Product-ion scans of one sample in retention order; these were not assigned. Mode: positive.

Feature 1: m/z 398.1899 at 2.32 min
strong (>30%): 398.191
medium (5-30%): 107.042 173.133 209.072 236.088 256.999 261.075 301.120 334.173 335.129 336.324 343.175 352.171 364.139

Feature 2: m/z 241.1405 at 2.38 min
strong (>30%): 241.142
medium (5-30%): 97.070 164.080 189.119 201.182 223.124 223.166 224.119 225.124

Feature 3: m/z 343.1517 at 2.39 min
strong (>30%): 105.033 163.078
medium (5-30%): 86.098 116.064 125.101 127.154 131.066 160.994 189.090 197.019 240.160 266.255 323.194 341.155

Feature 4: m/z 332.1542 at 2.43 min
strong (>30%): 149.063
medium (5-30%): 107.051 127.114 129.056 146.045 150.015 150.063 181.094 222.143 229.183 247.076 280.194 286.137 304.092

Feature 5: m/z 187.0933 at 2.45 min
strong (>30%): 123.081 141.092 187.093
medium (5-30%): 95.079 105.066 123.055 144.137 150.095 151.074 169.078 170.158

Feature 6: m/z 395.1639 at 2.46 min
strong (>30%): 393.210
medium (5-30%): 209.079

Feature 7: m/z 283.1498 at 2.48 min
strong (>30%): 283.150
medium (5-30%): 98.916 151.029 179.006 207.044 237.165 239.190 247.124 249.170 265.143 265.196 265.233 265.258 281.077

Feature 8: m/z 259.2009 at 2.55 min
strong (>30%): 259.202
medium (5-30%): 101.065 161.134 188.141 196.051 198.141 200.185 205.129 214.137 223.057 223.133 241.087 242.169 257.268

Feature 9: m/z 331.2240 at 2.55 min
strong (>30%): 149.060 331.222
medium (5-30%): 96.048 126.058 161.127 168.065 180.073 184.147 225.090 229.071 249.108 286.223 287.130 329.206

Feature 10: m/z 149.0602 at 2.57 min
strong (>30%): 149.058
medium (5-30%): 105.031 106.037 107.048
weak (<5%): 108.053

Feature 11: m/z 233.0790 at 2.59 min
strong (>30%): 233.081
medium (5-30%): 168.098 178.083 179.116 197.080 199.127 215.114

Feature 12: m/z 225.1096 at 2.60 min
strong (>30%): 225.110
medium (5-30%): 143.106 155.085 167.103 176.075 189.088 207.042 207.067 207.136 219.032
weak (<5%): 208.122 210.140

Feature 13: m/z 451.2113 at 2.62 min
strong (>30%): 137.035 233.076 279.121 281.130 431.142 432.165 451.214
medium (5-30%): 174.114 176.080 280.051 281.098 317.237 339.216 449.285

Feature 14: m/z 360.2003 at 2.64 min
strong (>30%): 174.074 360.204
medium (5-30%): 128.049 128.074 142.133 156.060 163.076 164.078 171.100 175.070 199.148 267.109 295.080
weak (<5%): 216.097

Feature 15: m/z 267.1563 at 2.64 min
strong (>30%): 248.161 267.155
medium (5-30%): 125.061 156.073 159.081 178.119 213.102 220.119 230.156 231.122 248.827 249.115 249.144 263.069

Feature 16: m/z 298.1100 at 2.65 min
strong (>30%): 166.057 234.113 235.112
medium (5-30%): 85.065 86.099 102.091 110.087 126.092 171.080 219.153 249.049 257.229 280.176 282.204

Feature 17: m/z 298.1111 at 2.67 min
strong (>30%): 125.021 133.067 153.023 160.984 163.035 165.100 166.060 173.137 198.096 234.113 263.115 263.177 279.130 298.112

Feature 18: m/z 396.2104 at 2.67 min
strong (>30%): 225.108 337.172 354.196 396.207
medium (5-30%): 197.074 211.082 235.140 237.078 242.168 285.177 376.208 378.187 383.182 394.180

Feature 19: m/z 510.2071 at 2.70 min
strong (>30%): 267.153 337.103
medium (5-30%): 268.159 338.109
weak (<5%): 181.058 265.137 275.112 339.118

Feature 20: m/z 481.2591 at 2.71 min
strong (>30%): 481.258
weak (<5%): 174.110 184.070 191.082 196.095 267.140 283.136 287.117 294.219 307.106 307.133 307.156 335.236 416.483

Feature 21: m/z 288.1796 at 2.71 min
strong (>30%): 174.079
medium (5-30%): 102.094 107.083 129.076 156.068 167.100 175.070 199.056 216.135 224.148 241.086 252.137 252.176 272.113

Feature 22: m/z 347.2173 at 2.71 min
strong (>30%): 163.080 174.114 345.208 345.239
medium (5-30%): 87.029 141.094 155.073 170.112 174.085 175.081 182.112 287.131 303.189 345.176

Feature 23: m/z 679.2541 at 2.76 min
strong (>30%): 337.104 365.135
medium (5-30%): 307.104 338.101 366.124 366.144 367.121 367.154
weak (<5%): 163.026 243.099 366.074 367.211 414.193 461.148

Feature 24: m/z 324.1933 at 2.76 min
strong (>30%): 121.063 140.025 169.075 182.052 207.103 227.195 238.191 256.265 265.153 265.255 283.261 304.144 305.225 307.142

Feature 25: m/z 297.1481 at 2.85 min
strong (>30%): 237.092 279.136 297.149
medium (5-30%): 183.086 199.073 211.070 219.077 221.100 223.078 239.113 251.091 261.125 280.142 295.128

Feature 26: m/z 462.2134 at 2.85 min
strong (>30%): 275.131 293.134 294.137 303.088 445.186
medium (5-30%): 123.045 151.044 233.072 247.127 251.127 304.083 427.186 446.162 446.198

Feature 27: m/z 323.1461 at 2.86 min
strong (>30%): 323.151
medium (5-30%): 96.090 155.023 163.106 206.112 233.170 238.165 255.171 261.100 287.161 293.092 305.174 321.147 321.214

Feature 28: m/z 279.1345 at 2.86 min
strong (>30%): 237.092 243.168 279.138
medium (5-30%): 105.049 130.050 171.113 211.068 212.075 223.070 232.182 233.135 243.133 261.114 277.136

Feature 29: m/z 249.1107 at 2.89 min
strong (>30%): 249.107
medium (5-30%): 107.045 117.066 117.092 159.082 160.091 171.105 187.078 198.082 204.081 207.120 218.074 223.125 242.147

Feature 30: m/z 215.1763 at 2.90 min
strong (>30%): 215.174
medium (5-30%): 86.099 179.109 187.083 198.149 198.181 199.080 199.135
weak (<5%): 155.093 171.134 177.081 197.026

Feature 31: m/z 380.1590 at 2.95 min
strong (>30%): 215.082
medium (5-30%): 138.096 171.085 180.137 216.064 216.087 217.049 225.173 238.158 278.183 283.045 303.038 311.189 380.156

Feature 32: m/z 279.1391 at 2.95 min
strong (>30%): 86.061 279.141
medium (5-30%): 107.080 127.116 133.070 158.989 159.061 175.071 179.083 197.097 204.134 211.091 219.117 225.082

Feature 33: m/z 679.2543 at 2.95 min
strong (>30%): 337.102 365.133
medium (5-30%): 305.112 338.102 339.099 353.192 365.066 366.124 367.164 369.227
weak (<5%): 181.047 249.126 311.045 324.138

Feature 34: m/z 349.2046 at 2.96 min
strong (>30%): 118.085 170.113 177.143 233.088 234.104 239.072 295.086 326.133 331.106 331.150
medium (5-30%): 100.996 175.088 187.110 254.123

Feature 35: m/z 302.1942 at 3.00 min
strong (>30%): 132.030 158.118 188.092 213.109 256.185 285.217
medium (5-30%): 148.034 188.069 203.099 255.144 258.204 259.178 265.150 299.081

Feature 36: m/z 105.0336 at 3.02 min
strong (>30%): 105.035
medium (5-30%): 105.005 105.072 105.135

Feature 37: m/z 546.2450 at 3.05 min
strong (>30%): 337.106
medium (5-30%): 181.040 229.189 233.086 307.151 334.167 338.109 352.176 398.184 544.287 546.250
weak (<5%): 235.092 272.189 339.128

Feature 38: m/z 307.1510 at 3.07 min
strong (>30%): 307.149
weak (<5%): 123.042 168.041 189.109 213.174 243.142 253.175 271.170 273.179 279.038 287.080 287.139 291.203 305.197

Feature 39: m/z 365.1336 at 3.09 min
strong (>30%): 99.053 105.073 156.100 194.119 211.079 216.144 229.076 242.144 252.076 303.207 305.100 362.668 363.175 363.224

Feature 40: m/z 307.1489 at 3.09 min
strong (>30%): 307.149
medium (5-30%): 162.046 218.154 236.252 289.162 305.135
weak (<5%): 115.096 133.069 168.056 180.120 191.081 219.131 257.257 262.190

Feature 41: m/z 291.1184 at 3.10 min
strong (>30%): 291.118
medium (5-30%): 105.038 105.067 187.136 197.120 244.158 276.119 276.195
weak (<5%): 174.060 189.086 211.039 247.114 254.185 289.184

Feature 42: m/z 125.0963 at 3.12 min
strong (>30%): 97.101 125.095
medium (5-30%): 91.051 97.086 107.086

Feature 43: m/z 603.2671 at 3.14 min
strong (>30%): 263.079 415.164
medium (5-30%): 209.045 227.053 245.069 264.085 284.184 307.151 334.092 337.100 365.130 366.139 395.195 416.149

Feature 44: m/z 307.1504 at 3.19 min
strong (>30%): 307.150
medium (5-30%): 289.142 305.127
weak (<5%): 163.068 195.110 211.135 227.125 229.078 245.098 264.199 271.033 290.212 291.119 305.257

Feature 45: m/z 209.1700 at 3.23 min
strong (>30%): 105.032 114.090 115.115 123.090 125.041 131.121 141.130 149.058 187.135 196.162
medium (5-30%): 123.058 163.115 187.103 191.116

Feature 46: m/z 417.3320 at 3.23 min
strong (>30%): 293.204 311.220 417.338
medium (5-30%): 98.098 159.115 167.076 177.129 193.153 205.084 228.069 285.174 303.190 311.180 415.273

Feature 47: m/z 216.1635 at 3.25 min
strong (>30%): 86.099 109.100 128.104 155.106 169.121 173.115 187.131 198.148 210.184 216.160
medium (5-30%): 100.070 123.117 124.128 145.137

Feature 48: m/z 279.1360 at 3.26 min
strong (>30%): 155.069 161.049 177.090 183.143 208.126 211.093 222.169 233.997 245.063 262.140 262.170 263.193 263.234 277.179

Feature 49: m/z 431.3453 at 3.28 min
strong (>30%): 233.074 311.218
medium (5-30%): 149.061 173.120 200.101 211.086 267.055 293.213 311.185 413.327 414.338 429.153 429.223 429.294

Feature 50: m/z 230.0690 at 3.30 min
strong (>30%): 105.032 150.062 179.004 197.014 212.095 215.021 230.073
medium (5-30%): 106.038 145.019 149.057 160.990 181.043 207.057 213.103

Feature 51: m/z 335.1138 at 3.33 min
strong (>30%): 105.022 122.086 150.060 151.049 179.012 180.100 189.147 230.073 297.213 299.198 318.139 319.167 326.166 333.171

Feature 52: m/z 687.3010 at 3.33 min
strong (>30%): 211.096 279.135 297.146 298.144 315.159
medium (5-30%): 101.055 149.061 172.136 212.107 237.090 251.107 280.139 299.163 316.160

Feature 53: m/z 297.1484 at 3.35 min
strong (>30%): 99.082 107.052 171.080 251.088 297.144
medium (5-30%): 160.975 161.088 166.103 170.072 192.094 211.070 239.002 244.103 279.141

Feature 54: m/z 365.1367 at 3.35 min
strong (>30%): 365.135
medium (5-30%): 105.070 149.065 251.125 288.190
weak (<5%): 128.106 192.103 215.062 223.090 243.087 293.073 293.170 349.209 363.169

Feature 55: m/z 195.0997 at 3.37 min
strong (>30%): 195.099
medium (5-30%): 95.083 114.970 135.074 135.116 149.087 168.101

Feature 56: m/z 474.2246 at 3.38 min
strong (>30%): 233.071 265.139 280.160 326.164 352.146 472.260 474.221
medium (5-30%): 262.151 263.131 267.100 267.127 323.151 353.151 456.194

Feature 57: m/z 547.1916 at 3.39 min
strong (>30%): 337.103
medium (5-30%): 233.077 335.182 338.109 339.105

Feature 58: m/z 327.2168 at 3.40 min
strong (>30%): 107.086 143.079 166.125 171.118 186.192 231.077 238.183 240.151 241.150 244.188 253.148 289.184 300.158 309.198

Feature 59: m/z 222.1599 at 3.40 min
strong (>30%): 95.085 99.104 115.111 119.090 142.068 142.087 153.096 157.111 165.088 189.104 204.138 205.159 206.112 215.086

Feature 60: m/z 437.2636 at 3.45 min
strong (>30%): 105.036 262.206 290.209 308.216 419.248 435.213 437.258
medium (5-30%): 148.063 164.087 225.114 415.203 419.192 435.264 435.334

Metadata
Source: Homo sapiens
Mass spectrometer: maXis
Method: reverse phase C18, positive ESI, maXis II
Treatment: decomposition of donor body outdoors
Extract: 80% methanol
Material: skin swab
Clinical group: deceased
Dataset: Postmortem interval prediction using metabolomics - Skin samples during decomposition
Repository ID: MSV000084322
